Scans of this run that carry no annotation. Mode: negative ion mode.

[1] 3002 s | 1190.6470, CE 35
strong (>30%): 1059.535 1015.605
medium (5-30%): 734.476 859.512 972.638 1172.561 437.421 746.478 1128.653 347.312

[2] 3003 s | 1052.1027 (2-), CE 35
strong (>30%): 889.344 1031.513 1043.831 767.206 1032.353 880.357 439.478 1570.844
medium (5-30%): 794.260 1569.862

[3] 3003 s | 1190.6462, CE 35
strong (>30%): 1059.547 1015.554
medium (5-30%): 734.495 972.628 437.348 859.479 1172.622 606.370 746.538 624.431

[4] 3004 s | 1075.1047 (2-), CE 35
strong (>30%): 1055.576 1995.362 1975.221 1044.796 740.480 1255.898 439.605 1984.949 1026.695 1021.070

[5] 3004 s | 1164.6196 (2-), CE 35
strong (>30%): 1142.727 1120.813

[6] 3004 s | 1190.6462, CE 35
strong (>30%): 1059.577 1060.683
medium (5-30%): 1015.580 734.447 1016.639 972.506 859.467 1172.625 437.315 1173.560

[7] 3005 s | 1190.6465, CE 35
strong (>30%): 1059.601 1015.643
medium (5-30%): 734.385 859.569 1172.615 972.741 437.313 746.542 1128.770 347.270

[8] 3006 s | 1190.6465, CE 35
strong (>30%): 1059.488 1060.579 1015.566
medium (5-30%): 1016.574 734.447 859.523 972.657 1172.659 437.349 1173.571

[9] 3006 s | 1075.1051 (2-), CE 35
strong (>30%): 1957.704 1924.902 488.382
medium (5-30%): 1056.584 1665.220 1015.180 1822.715 1034.397 1976.396 1895.381

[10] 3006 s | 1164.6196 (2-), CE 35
strong (>30%): 1142.736
medium (5-30%): 1120.583 1121.186

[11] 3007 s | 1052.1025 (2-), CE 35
strong (>30%): 1031.878 889.548 1044.311 890.301
medium (5-30%): 1032.684 1665.860 793.939 1571.912 794.722 880.486

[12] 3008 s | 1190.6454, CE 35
strong (>30%): 1059.570 1060.548
medium (5-30%): 1015.556 734.423 1016.679 437.285 746.550 972.607 1172.679 859.487

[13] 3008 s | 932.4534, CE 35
strong (>30%): 914.491 897.495
medium (5-30%): 817.530 915.532 686.527

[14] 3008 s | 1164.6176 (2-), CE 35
strong (>30%): 1142.549 1120.584
weak (<5%): 1133.638

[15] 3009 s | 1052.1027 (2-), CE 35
strong (>30%): 889.503 1044.303 1031.655 1032.368 890.265 793.916
medium (5-30%): 1570.921 785.219 1665.816 794.752

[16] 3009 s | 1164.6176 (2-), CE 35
strong (>30%): 1142.939
medium (5-30%): 1121.241 1120.615

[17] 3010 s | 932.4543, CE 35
strong (>30%): 914.516 897.482
medium (5-30%): 817.520 915.540 686.537

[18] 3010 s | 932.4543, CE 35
strong (>30%): 914.523 915.499 897.506
medium (5-30%): 817.549 898.545 818.555 686.527
weak (<5%): 916.447

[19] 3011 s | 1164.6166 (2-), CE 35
strong (>30%): 1142.593 1120.547
weak (<5%): 1134.103

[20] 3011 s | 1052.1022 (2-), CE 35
strong (>30%): 1031.955 889.419 890.214 880.812 1044.105
medium (5-30%): 794.012 1044.709 1570.855 785.272 1571.941

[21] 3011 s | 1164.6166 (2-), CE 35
strong (>30%): 1142.889 1120.948
weak (<5%): 1121.709

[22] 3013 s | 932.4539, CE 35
strong (>30%): 914.476 897.483
medium (5-30%): 817.499 915.447 686.475

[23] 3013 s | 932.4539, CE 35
strong (>30%): 914.516 915.507 897.521
medium (5-30%): 817.506 898.513 818.526 686.545
weak (<5%): 916.492 687.634

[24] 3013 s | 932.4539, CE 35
strong (>30%): 915.502 916.493 898.498 899.621
medium (5-30%): 818.423 819.543 917.482 687.488
weak (<5%): 686.453 688.608

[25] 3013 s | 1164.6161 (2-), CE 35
strong (>30%): 1142.564 1120.689

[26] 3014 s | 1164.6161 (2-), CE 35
strong (>30%): 1142.911 1120.911

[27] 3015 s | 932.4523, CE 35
strong (>30%): 914.490 915.499 897.540
medium (5-30%): 817.595 898.620 818.623 686.529
weak (<5%): 916.511 687.535

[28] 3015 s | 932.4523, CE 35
strong (>30%): 915.522 916.476 898.520
medium (5-30%): 899.524 818.564 819.562
weak (<5%): 687.547 917.551 817.719 686.610

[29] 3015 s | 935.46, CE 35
strong (>30%): 917.436 916.492 900.480 899.450
medium (5-30%): 819.565 820.621 918.431 688.495
weak (<5%): 687.502 818.630

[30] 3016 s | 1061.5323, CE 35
strong (>30%): 1043.472
medium (5-30%): 979.574 997.630 1026.544 946.555 962.590 799.542
weak (<5%): 1044.498 980.368

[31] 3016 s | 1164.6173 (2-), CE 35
strong (>30%): 1143.079 1143.745 1121.090 1121.693
medium (5-30%): 1994.982

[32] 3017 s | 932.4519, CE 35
strong (>30%): 915.503 916.492 898.517
medium (5-30%): 899.580 818.581 819.521
weak (<5%): 687.558 817.795 917.508 686.529

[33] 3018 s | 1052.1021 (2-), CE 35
strong (>30%): 889.231 1031.385 793.731 880.412
medium (5-30%): 784.868 766.924 1664.840 1043.569 1570.820 1569.758

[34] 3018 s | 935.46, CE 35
strong (>30%): 917.498 916.481 900.596 899.609
medium (5-30%): 819.462 820.602 918.586
weak (<5%): 687.606 688.425 686.413

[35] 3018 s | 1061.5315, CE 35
strong (>30%): 1043.479
medium (5-30%): 979.521 1026.587 997.548 946.612 962.671 1044.520 799.679
weak (<5%): 882.618

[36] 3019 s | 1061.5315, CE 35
strong (>30%): 1044.535 1043.536
medium (5-30%): 980.672 1027.511 998.618 979.660 963.678 997.569 947.597 1026.742

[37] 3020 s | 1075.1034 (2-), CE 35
strong (>30%): 1057.686 1011.572 1678.704 1961.020 1990.708
medium (5-30%): 1009.753 965.708 1989.286 1881.878 1987.873

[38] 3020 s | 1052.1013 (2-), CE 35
strong (>30%): 1031.467 889.535 1043.918 793.690
medium (5-30%): 1569.830 439.319 1664.782 1321.816 784.627 1570.729

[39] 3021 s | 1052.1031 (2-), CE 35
strong (>30%): 1031.404 889.085
medium (5-30%): 439.380 880.647 1664.827 889.770 1569.844 793.739 1570.995 740.583

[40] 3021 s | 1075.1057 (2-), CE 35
strong (>30%): 849.383 1030.339 1968.021 1990.780 1039.110 978.730 1383.073 1984.983 1955.117 1058.659

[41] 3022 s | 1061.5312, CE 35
strong (>30%): 1043.457
medium (5-30%): 979.608 1026.476 997.616 946.536 962.655 799.644
weak (<5%): 1044.479

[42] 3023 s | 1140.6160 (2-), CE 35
strong (>30%): 1118.808 1096.888

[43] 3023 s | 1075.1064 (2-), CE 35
strong (>30%): 1011.575 1060.193 1044.433
medium (5-30%): 929.222 1363.086 1984.269 1979.983 1058.561 1989.247 1659.969

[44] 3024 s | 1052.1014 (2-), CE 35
strong (>30%): 889.280 1031.093 1571.017 1031.699 1043.747 793.403
medium (5-30%): 939.329 1664.765 880.259 785.192

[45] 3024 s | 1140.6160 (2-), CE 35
strong (>30%): 1118.522 1096.585

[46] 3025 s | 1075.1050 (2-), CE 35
strong (>30%): 1985.041 1977.898 498.469
medium (5-30%): 1678.249 1060.161 1993.347 1428.620 928.471 1912.836 954.969

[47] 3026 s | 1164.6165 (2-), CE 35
strong (>30%): 1142.779
medium (5-30%): 1120.685 1121.301

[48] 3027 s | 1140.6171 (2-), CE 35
strong (>30%): 1118.760 1096.853

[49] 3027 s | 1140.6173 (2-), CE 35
strong (>30%): 1118.564 1096.691

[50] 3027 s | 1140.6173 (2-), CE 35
strong (>30%): 1118.870 1096.926
medium (5-30%): 1119.620 1097.756

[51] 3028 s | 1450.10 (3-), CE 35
strong (>30%): 1987.769
medium (5-30%): 1970.949 1427.656 1890.016 817.936
weak (<5%): 1285.900 1307.474 1566.303 1431.806 1316.709

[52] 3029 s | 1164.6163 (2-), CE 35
strong (>30%): 1142.772
medium (5-30%): 1120.602 1121.245

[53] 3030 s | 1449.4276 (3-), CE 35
strong (>30%): 1419.074 1405.683 1286.271
medium (5-30%): 1427.613 1197.767 1965.273 1931.799 1942.299 1699.180 1982.700

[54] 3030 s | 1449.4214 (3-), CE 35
strong (>30%): 1286.613 1428.027 1984.954 1432.795 1431.936 1412.562 1970.725 1417.814
medium (5-30%): 1943.635 1091.260

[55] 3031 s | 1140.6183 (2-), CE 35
strong (>30%): 1118.779
medium (5-30%): 1097.243 1096.579

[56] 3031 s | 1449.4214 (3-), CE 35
strong (>30%): 1418.979 1229.044 1420.674 1364.739 1959.396 1409.832 1227.666 1930.091
medium (5-30%): 1947.716 1105.796

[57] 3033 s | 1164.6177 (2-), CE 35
strong (>30%): 1142.776 1120.859

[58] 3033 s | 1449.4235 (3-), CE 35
strong (>30%): 1419.923 1980.590 1427.870 1965.441 1219.981 1819.094 1405.989 1432.069 1284.362
medium (5-30%): 1977.056

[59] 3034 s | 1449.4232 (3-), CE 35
strong (>30%): 1901.061 1361.549 1189.701 1970.227 1428.360
medium (5-30%): 1915.371 1432.864 1141.566 1987.086 1219.168

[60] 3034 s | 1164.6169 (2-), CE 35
strong (>30%): 1143.270 1142.579 1121.017
medium (5-30%): 1121.686

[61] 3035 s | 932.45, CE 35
strong (>30%): 914.447 897.450
medium (5-30%): 817.525 686.386 915.499

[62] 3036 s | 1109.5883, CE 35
strong (>30%): 482.423 934.561 754.454
medium (5-30%): 1091.595 978.601 833.525 349.272 776.495 1047.632 753.711

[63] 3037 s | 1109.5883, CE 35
strong (>30%): 482.355 934.594 754.386
medium (5-30%): 935.601 483.426 1091.585 978.599 1092.612 833.434 755.428

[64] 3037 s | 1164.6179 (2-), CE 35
strong (>30%): 1142.575 1120.597

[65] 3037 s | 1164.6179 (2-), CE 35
strong (>30%): 1142.903 1120.933
medium (5-30%): 1143.640 1121.668

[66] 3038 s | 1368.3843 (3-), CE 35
strong (>30%): 1339.148 1347.855
medium (5-30%): 1279.857 1509.341 1353.785 983.376 1324.490 1184.011 1025.826 1326.043

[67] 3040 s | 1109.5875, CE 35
strong (>30%): 482.394 934.497 754.475 1091.653
medium (5-30%): 978.599 833.368 1047.688 1090.475 349.346 776.518

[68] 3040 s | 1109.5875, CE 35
strong (>30%): 482.365 934.563 935.595
medium (5-30%): 1091.566 754.489 978.457 483.338 833.474 1092.550 755.490

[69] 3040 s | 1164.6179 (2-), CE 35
strong (>30%): 1142.598 1994.621 1120.596
weak (<5%): 1133.694 1143.781

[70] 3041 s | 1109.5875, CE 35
strong (>30%): 482.362 483.384 935.560 1092.563
medium (5-30%): 755.367 484.392 834.516 936.665 979.332 754.284

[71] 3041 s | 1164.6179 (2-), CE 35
strong (>30%): 1143.263 1142.556 1121.272
medium (5-30%): 1120.550

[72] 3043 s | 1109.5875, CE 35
strong (>30%): 482.325 934.551 1091.534 754.409
medium (5-30%): 978.487 833.437 1090.628 776.582 1047.566 595.315

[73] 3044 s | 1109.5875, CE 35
strong (>30%): 482.345 934.550 754.430 1091.515
medium (5-30%): 935.627 978.507 483.338 1092.486 755.536 979.476

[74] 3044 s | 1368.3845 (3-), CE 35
strong (>30%): 1339.184 1333.026
medium (5-30%): 1324.588 1345.651 1349.594 1924.170 428.602 1310.200 1290.244 1351.459

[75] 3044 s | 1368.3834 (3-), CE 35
strong (>30%): 1999.715
medium (5-30%): 1338.943 1324.549 1328.513 1347.065 1353.443 1068.150 1337.406 1253.878 1990.827

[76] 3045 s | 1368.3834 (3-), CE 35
strong (>30%): 1347.994 1346.667 1339.449 1324.560 1231.723 1338.266 1488.144
medium (5-30%): 1340.156 1330.081 1510.665

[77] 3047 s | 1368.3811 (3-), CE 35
strong (>30%): 1339.112 1348.045 1346.654
medium (5-30%): 1350.659 1333.375 1509.872 1323.077 1242.049
weak (<5%): 767.845 1977.169

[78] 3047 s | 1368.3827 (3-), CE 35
strong (>30%): 1339.369 1347.999
medium (5-30%): 1509.661 1334.317 1324.324 1332.518 1333.478 1346.487 1335.925 1337.751

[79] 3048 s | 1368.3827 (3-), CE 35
strong (>30%): 1338.745 1983.784 1347.443 1332.140
medium (5-30%): 1500.330 1332.982 1509.150 1346.522 1170.365 1961.111

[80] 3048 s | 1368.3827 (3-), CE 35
strong (>30%): 1980.715
medium (5-30%): 1339.729 1488.097
weak (<5%): 1354.992 1354.007 1977.345 1324.627 1072.277 1342.544 1347.188

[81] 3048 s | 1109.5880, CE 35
strong (>30%): 482.414 935.633 483.456 1092.544 755.530
medium (5-30%): 979.587 754.577 834.373 978.455 936.544

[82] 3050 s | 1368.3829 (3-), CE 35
strong (>30%): 1348.095
medium (5-30%): 1487.414 1309.685 1346.657 1353.950 1928.464 1106.053 1509.742 790.442 749.894

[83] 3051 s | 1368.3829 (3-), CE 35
strong (>30%): 1338.931 1969.547 1332.646
medium (5-30%): 1348.532 1333.750 1347.610 1486.954 1206.143 1306.854 1323.204

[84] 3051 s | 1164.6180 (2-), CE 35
strong (>30%): 1142.500 1120.715
weak (<5%): 1120.023

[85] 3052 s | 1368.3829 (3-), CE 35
strong (>30%): 1339.879 1348.208 1354.072 1340.518 1333.733 1991.875
medium (5-30%): 1331.674 1985.967 1324.582 1347.133

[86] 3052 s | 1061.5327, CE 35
strong (>30%): 1043.637
medium (5-30%): 979.578 1026.502 997.671 962.479 946.483 799.627 1044.581
weak (<5%): 881.985 882.680

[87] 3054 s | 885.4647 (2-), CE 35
strong (>30%): 868.234
medium (5-30%): 810.772 861.827 869.073 870.523 853.032 705.487 853.786 769.406
weak (<5%): 871.223

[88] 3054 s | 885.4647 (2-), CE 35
strong (>30%): 868.193
medium (5-30%): 810.743 861.769 852.986 870.538
weak (<5%): 859.280 853.588 871.151 769.431 705.472

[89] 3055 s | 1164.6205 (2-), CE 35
strong (>30%): 1142.791 1120.903

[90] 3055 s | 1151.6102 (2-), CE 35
strong (>30%): 1959.253
medium (5-30%): 1108.011
weak (<5%): 439.517 1830.782

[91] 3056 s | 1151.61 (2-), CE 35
strong (>30%): 1132.714 1134.531 561.395 579.432
medium (5-30%): 440.545 1110.116 663.720 1063.865 1107.673 1106.900

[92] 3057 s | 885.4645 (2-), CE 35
strong (>30%): 868.240
medium (5-30%): 853.295 870.781 861.911 869.078 811.154 810.417
weak (<5%): 769.454 770.158 768.693

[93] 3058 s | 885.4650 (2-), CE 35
strong (>30%): 868.200
medium (5-30%): 810.637 852.979 870.833 853.587 862.191 861.502
weak (<5%): 768.727 705.488 769.606

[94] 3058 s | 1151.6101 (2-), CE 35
strong (>30%): 1120.685 1126.439 1129.414 1955.732
medium (5-30%): 1133.889 825.815 502.551 1809.014 1923.210 1109.715

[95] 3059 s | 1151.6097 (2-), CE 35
strong (>30%): 1964.119 1906.804 1033.624 1107.615 1132.621 1962.533 1960.081 806.646 1129.145 1983.316

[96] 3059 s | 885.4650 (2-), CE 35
strong (>30%): 868.325
medium (5-30%): 869.125 870.821 853.363 810.669 862.620 861.823
weak (<5%): 769.756 876.677 811.522

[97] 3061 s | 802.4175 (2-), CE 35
strong (>30%): 712.752 758.751 785.224 671.938 562.859
medium (5-30%): 363.578 783.915 687.601 338.270 730.523

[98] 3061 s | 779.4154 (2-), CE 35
strong (>30%): 764.688 762.684 755.904 722.712
medium (5-30%): 707.616 770.579 761.818 747.521 756.591 753.454

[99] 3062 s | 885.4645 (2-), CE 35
strong (>30%): 868.261
medium (5-30%): 869.074 853.256 870.873 861.816 810.536 705.799
weak (<5%): 811.177 769.106 769.927

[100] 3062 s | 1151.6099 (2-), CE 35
strong (>30%): 1066.492
medium (5-30%): 1129.473 1114.653 1949.235 1111.229 1107.542 1848.901 965.280 1133.620 1951.962

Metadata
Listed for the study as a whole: food metagenome, blank sample
Instrument: LTQ-FT (Thermo Fisher Scientific)
Sample: food: Yogurt; organism: food metagenome
Title: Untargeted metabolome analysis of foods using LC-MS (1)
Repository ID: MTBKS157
